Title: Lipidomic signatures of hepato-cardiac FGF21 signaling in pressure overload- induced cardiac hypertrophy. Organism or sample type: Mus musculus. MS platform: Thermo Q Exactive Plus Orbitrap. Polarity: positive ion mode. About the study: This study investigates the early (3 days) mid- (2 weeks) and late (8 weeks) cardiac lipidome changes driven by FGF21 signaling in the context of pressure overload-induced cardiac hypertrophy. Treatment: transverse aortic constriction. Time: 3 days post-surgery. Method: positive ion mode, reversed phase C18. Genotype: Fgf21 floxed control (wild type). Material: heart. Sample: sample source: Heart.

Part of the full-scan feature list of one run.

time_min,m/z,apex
15.49,1080.8935,1.2e6
15.49,902.8168,6.0e5
15.49,502.3153,5.9e5
15.49,472.3260,1.3e5
15.53,958.7853,6.8e5
15.53,1027.8501,6.0e5
15.53,975.7385,5.3e5
15.56,869.7238,1.3e6
15.56,875.7099,4.6e5
15.56,913.7793,3.5e5
15.56,1485.0483,3.3e5
15.56,1459.0308,1.7e5
15.60,980.8352,9.0e5
15.60,900.7818,8.0e5
15.60,754.6911,2.6e5
15.60,1049.8339,2.1e5
15.60,436.2895,1.4e5
15.63,950.7959,1.3e6
15.63,1030.8514,1.2e6
15.63,1005.8389,1.0e6
15.63,1056.8340,8.4e5
15.63,1044.8571,7.5e5
15.63,806.7231,6.1e5
15.63,446.3108,3.5e5
15.63,179.1065,1.7e5
15.63,488.3215,1.6e5
15.63,394.3518,1.6e5
15.63,1472.9620,1.3e5
15.63,284.3303,9.5e4
15.67,1056.8940,1.4e6
15.67,1430.0078,1.2e6
15.67,984.7997,9.6e5
15.67,1421.0193,8.2e5
15.67,1403.9938,6.2e5
15.67,977.7547,4.1e5
15.67,416.2638,1.8e5
15.70,1474.0522,9.8e5
15.70,1080.8941,8.0e5
15.70,1483.0419,6.5e5
15.70,1457.0255,6.1e5
15.70,251.1958,1.3e5
15.70,458.3101,1.2e5
15.74,1068.8913,5.7e5
15.74,1009.8888,4.5e5
15.74,406.2794,3.4e5
15.74,462.3057,2.6e5
15.74,420.2951,2.1e5
15.74,503.3194,2.1e5
15.74,348.2375,1.8e5
15.74,518.3679,1.6e5
15.77,768.7071,1.2e6
15.77,934.7608,1.1e6
15.77,847.7447,7.7e5
15.77,1003.7705,3.1e5
15.77,492.3158,1.3e5
15.77,420.2581,1.1e5
15.80,904.8322,1.4e6
15.80,932.8540,1.1e6
15.80,434.3108,2.3e5
15.80,520.3478,1.6e5
15.80,342.2264,1.2e5
15.84,939.7913,5.9e5
15.84,590.4257,2.0e5
15.84,444.2952,1.9e5
15.84,506.3322,1.8e5
15.84,364.2321,1.8e5
15.84,452.3942,1.4e5
15.87,186.0578,1.0e6
15.87,651.5341,9.3e5
15.87,274.2734,9.3e5
15.87,954.8223,7.3e5
15.87,1406.0077,7.2e5
15.87,239.1483,2.6e5
15.87,434.2744,2.1e5
15.87,358.3669,2.0e5
15.87,778.5893,1.9e5
15.87,518.3320,1.2e5
15.87,699.5963,9.2e4
15.90,1004.8630,1.4e6
15.90,1006.8506,1.3e6
15.90,1020.8617,1.3e6
15.90,989.8270,1.2e6
15.90,991.8238,9.7e5
15.90,1032.8665,7.4e5
15.90,980.8340,5.6e5
15.90,782.7234,4.9e5
15.90,1423.0323,4.8e5
15.90,783.7260,4.1e5
15.90,1046.8736,3.7e5
15.90,1450.0538,3.6e5
15.90,360.2380,3.2e5
15.90,1433.0266,2.7e5
15.90,474.3058,2.3e5
15.90,376.2324,2.0e5
15.90,460.2901,1.9e5
15.90,835.6037,1.3e5
15.94,1058.9095,1.3e6
15.94,808.7391,8.0e5
15.94,956.8046,7.9e5
15.94,979.7706,7.3e5
15.94,418.2794,3.2e5
15.94,1070.9085,3.0e5
15.94,344.2425,2.4e5
15.94,366.2479,1.6e5
15.94,1427.9909,1.3e5
15.94,458.3474,1.3e5
15.97,1000.8037,5.7e5
15.97,1084.8655,2.4e5
15.97,1084.9232,2.4e5
15.97,1005.7859,2.3e5
16.01,1008.8672,1.3e6
16.01,1021.8663,7.3e5
16.01,1034.8823,6.6e5
16.01,955.7440,5.6e5
16.01,929.7312,5.6e5
16.01,1048.8865,3.2e5
16.01,1027.8218,2.6e5
16.01,450.3059,2.4e5
16.01,390.2480,2.0e5
16.01,430.2796,1.5e5
16.01,502.3362,1.5e5
16.04,988.8310,6.9e5
16.04,962.7898,4.9e5
16.08,890.7969,1.3e6
16.08,906.8467,1.2e6
16.08,1052.8618,3.8e5
16.08,881.8355,2.0e5
16.08,228.1955,1.6e5
16.08,176.1390,1.1e5
16.08,316.2109,9.5e4
16.11,884.7778,9.3e5
16.11,941.8031,9.0e5
16.11,551.5028,8.6e5
16.11,956.8359,7.2e5
16.11,228.1044,3.0e5
16.11,330.3357,3.0e5
16.11,302.3046,2.7e5
16.11,300.1436,2.6e5
16.11,195.1223,1.9e5
16.11,318.3150,1.9e5
16.11,275.2766,1.5e5
16.11,446.2745,1.5e5
16.14,396.3314,3.3e5
16.14,370.2582,1.5e5
16.14,432.2589,1.4e5
16.14,211.1327,1.2e5
16.14,787.6683,1.1e5
16.14,492.3524,9.5e4
16.17,1060.9251,1.4e6
16.17,981.7864,1.1e6
16.17,394.2792,2.1e5
16.21,1002.8208,9.8e5
16.21,888.7829,9.0e5
16.21,1072.9256,4.9e5
16.21,404.2638,2.8e5
16.21,476.3214,2.3e5
16.25,1028.8621,1.3e6
16.25,915.7985,1.0e6
16.25,930.8235,7.1e5
16.25,863.7720,5.9e5
16.25,957.7607,2.5e5
16.25,390.2844,2.3e5
16.25,392.2637,1.9e5
16.25,496.4200,1.1e5
16.28,858.7914,1.2e6
16.28,983.8011,9.2e5
16.28,994.8524,6.7e5
16.28,1054.8779,2.7e5
16.32,563.5394,7.9e5
16.32,964.8074,4.7e5
16.32,1016.8632,4.3e5
16.32,537.5239,4.2e5
16.35,892.8119,9.5e5
16.35,908.8614,5.7e5
16.35,473.2637,3.9e5
16.35,422.2740,2.5e5
16.35,378.2480,2.0e5
16.35,402.2482,2.0e5
16.35,332.2060,1.8e5
16.35,362.2165,1.6e5
16.35,372.2375,1.4e5
16.38,970.8536,1.3e6
16.38,866.8130,1.1e6
16.38,602.5219,5.3e5
16.38,575.5024,4.6e5
16.38,474.2842,3.5e5
16.38,976.8746,3.4e5
16.38,300.2008,1.8e5
16.38,318.1906,1.8e5
16.38,436.2903,1.4e5
16.38,272.1852,1.3e5
16.38,504.3159,1.2e5
16.38,352.3052,1.2e5
16.38,432.2372,1.2e5
16.38,416.2143,1.1e5
16.38,432.2793,1.1e5
16.38,380.2638,1.0e5
16.41,448.3264,2.0e5
16.41,316.2111,1.6e5
16.41,341.3043,1.5e5
16.41,313.2733,1.4e5
16.41,332.2426,9.0e4
16.45,1030.8784,1.4e6
16.45,1038.9403,1.3e6
16.45,983.8025,8.5e5
16.45,1074.9415,7.3e5
16.45,959.8029,6.4e5
16.45,1088.9570,6.1e5
16.45,1009.8181,3.8e5
16.49,838.7862,1.0e6
16.49,1056.8923,2.4e5
16.49,462.3422,8.7e4
16.52,1077.9603,4.1e5
16.52,589.5553,2.0e5
16.56,968.8628,1.2e6
16.56,1018.8785,7.3e5
16.59,962.8523,9.9e5
16.59,591.5707,3.6e5
16.59,414.3210,9.7e4
16.59,452.3212,9.5e4
16.59,458.4201,9.2e4
16.59,372.3104,9.0e4
16.59,360.2746,8.2e4
16.63,577.5187,1.1e6
16.63,894.8486,1.1e6
16.63,988.8981,1.0e6
16.63,961.8184,1.0e6
16.63,920.8414,6.5e5
16.63,1028.9207,3.8e5
16.63,551.5029,3.4e5
16.63,374.2531,3.0e5
16.63,227.1751,1.7e5
16.63,290.1593,1.6e5
16.63,492.3164,1.4e5
16.63,394.3523,1.2e5
16.63,432.3317,9.7e4
16.63,187.1439,8.8e4
16.66,982.8530,9.0e5
16.66,987.8321,2.4e5
16.66,508.3480,9.0e4
16.70,1076.9565,7.5e5
16.70,1090.9727,6.5e5
16.70,1066.9700,4.2e5
16.70,1011.8339,3.3e5
16.70,1058.9085,1.6e5
16.70,1116.9883,1.6e5
16.73,1050.9409,1.2e6
16.73,1022.9096,1.1e6
16.73,652.6716,1.3e5
16.73,342.2268,1.2e5
16.81,990.8843,1.2e6
16.81,914.8537,4.6e5
16.84,1020.8945,6.6e5
16.84,1034.9453,3.1e5
16.84,619.6024,2.2e5
16.84,213.1594,6.5e4
16.87,1054.9726,1.4e6
16.87,937.8189,1.2e6
16.87,1068.9884,1.1e6
16.87,907.8321,1.1e6
16.87,964.8394,9.2e5
16.87,963.8345,9.1e5
16.87,989.8507,4.6e5
16.87,388.3053,9.1e4
16.87,400.3054,8.2e4
16.87,433.2987,8.0e4
16.91,1010.9098,9.5e5
16.91,922.8797,5.0e5
16.91,992.8963,3.3e5
16.91,1060.9259,3.1e5
16.91,951.9116,3.0e5
16.91,1081.9925,1.2e5
16.91,760.5856,6.4e4
16.93,966.8823,8.6e5
16.93,940.8683,7.3e5
16.93,1008.9298,2.5e5
16.93,982.9163,1.9e5
16.94,1034.9106,1.1e6
16.94,1104.9883,2.1e5
16.94,1119.0041,1.9e5
16.94,430.3888,9.4e4
16.94,308.1852,7.6e4
16.94,185.1646,7.0e4
16.96,1050.9425,5.0e5
16.96,1078.9732,4.1e5
16.99,920.8644,1.3e6
16.99,998.9110,7.5e5
16.99,951.8355,2.2e5
16.99,1095.0029,1.5e5
17.01,864.8382,1.3e6
17.01,916.8695,1.1e6
17.01,890.8538,9.5e5
17.01,942.8853,5.7e5
17.01,894.8488,4.1e5
17.01,932.9008,3.3e5
17.01,977.8511,1.9e5
17.01,1121.0181,9.9e4
17.04,1037.9291,3.6e5
17.04,872.8431,1.1e5
17.04,1108.0081,8.3e4
17.06,992.9000,6.5e5
17.06,1048.9271,1.3e5
17.06,937.8765,1.1e5
17.07,1071.0045,1.4e6
17.07,966.8846,6.1e5
17.07,991.8661,4.6e5
17.07,1036.9616,1.2e5
17.09,1054.9733,5.1e5
17.09,1083.0044,3.5e5
17.09,1097.0201,3.0e5
17.09,1017.8821,1.0e5
17.09,506.3688,7.9e4
17.12,1018.9728,1.1e6
17.12,965.8503,7.2e5
17.12,961.8772,6.3e5
17.12,986.8888,5.2e5
17.12,939.8350,3.5e5
17.12,1003.9215,1.9e5
17.12,496.4206,1.1e5
17.12,1058.9681,1.1e5
17.13,950.9117,5.0e5
17.13,992.9578,3.1e5
17.13,994.9156,2.8e5
17.13,186.1851,6.7e4
17.16,968.9008,2.8e5
17.17,860.8434,2.1e5
17.17,886.8590,1.2e5
17.17,902.8907,7.2e4
17.18,1001.9301,5.0e5
17.18,834.8273,2.7e5
17.20,1026.9428,1.6e5
17.21,988.9626,2.4e5
17.21,645.6183,2.0e5
17.21,979.8670,1.3e5
17.22,948.8960,8.5e5
17.22,918.8854,8.5e5
17.22,1000.9271,7.0e5
17.22,944.9011,4.6e5
17.22,960.9326,3.6e5
17.22,619.6027,3.4e5
17.22,970.9164,2.7e5
17.22,991.9466,2.5e5
17.22,986.9483,2.0e5
17.22,922.8803,2.0e5
17.22,1002.9789,1.9e5
17.22,1014.9786,1.3e5
17.22,923.8411,1.2e5
17.22,1028.9943,1.0e5
17.24,892.8697,7.9e5
17.24,934.9170,3.5e5
17.24,1065.9608,7.9e4
17.26,848.8431,9.3e4
17.28,1085.0208,3.1e5
17.28,1019.8980,1.2e5
17.29,1056.9903,5.5e5
17.29,1099.0367,3.3e5
17.29,1040.9580,2.9e5
17.29,1083.0063,1.3e5
17.29,332.2089,6.8e4
17.32,993.8822,3.1e5
17.33,1073.0206,9.1e5
17.33,1059.0043,9.0e5
17.33,1004.9583,8.8e5
17.33,1047.0048,5.5e5
17.33,967.8666,1.8e5
17.33,1029.9582,1.5e5
17.33,1020.9900,1.1e5
17.35,936.8956,4.5e5
17.35,862.8587,3.6e5
17.35,978.9430,1.8e5
17.35,1022.9463,8.0e4
17.38,888.8747,1.2e5
17.38,996.9311,8.8e4
17.42,1002.9428,5.2e5
17.42,1028.9584,1.7e5
17.42,950.9115,1.4e5
17.42,992.9586,6.2e4
17.44,976.9271,3.8e5
17.44,946.9165,3.6e5
17.44,988.9642,1.6e5
17.44,972.9324,1.4e5
17.44,1019.9753,1.1e5
17.44,1014.9798,6.2e4
17.45,920.9009,3.2e5
17.45,962.9483,1.5e5
17.47,1195.1252,7.5e5
17.48,1042.9740,3.4e5
17.48,1085.0224,1.3e5
17.48,1113.0526,9.1e4
17.50,1127.0684,7.2e4
17.51,1016.9582,9.9e5
17.51,1059.0062,3.9e5
17.51,1101.0523,2.3e5
17.51,1087.0364,2.0e5
17.51,1068.9899,1.2e5
17.51,1021.9138,8.6e4
17.54,990.9426,6.7e5
17.54,1032.9902,3.0e5
17.54,964.9271,1.8e5
17.54,1075.0367,1.7e5
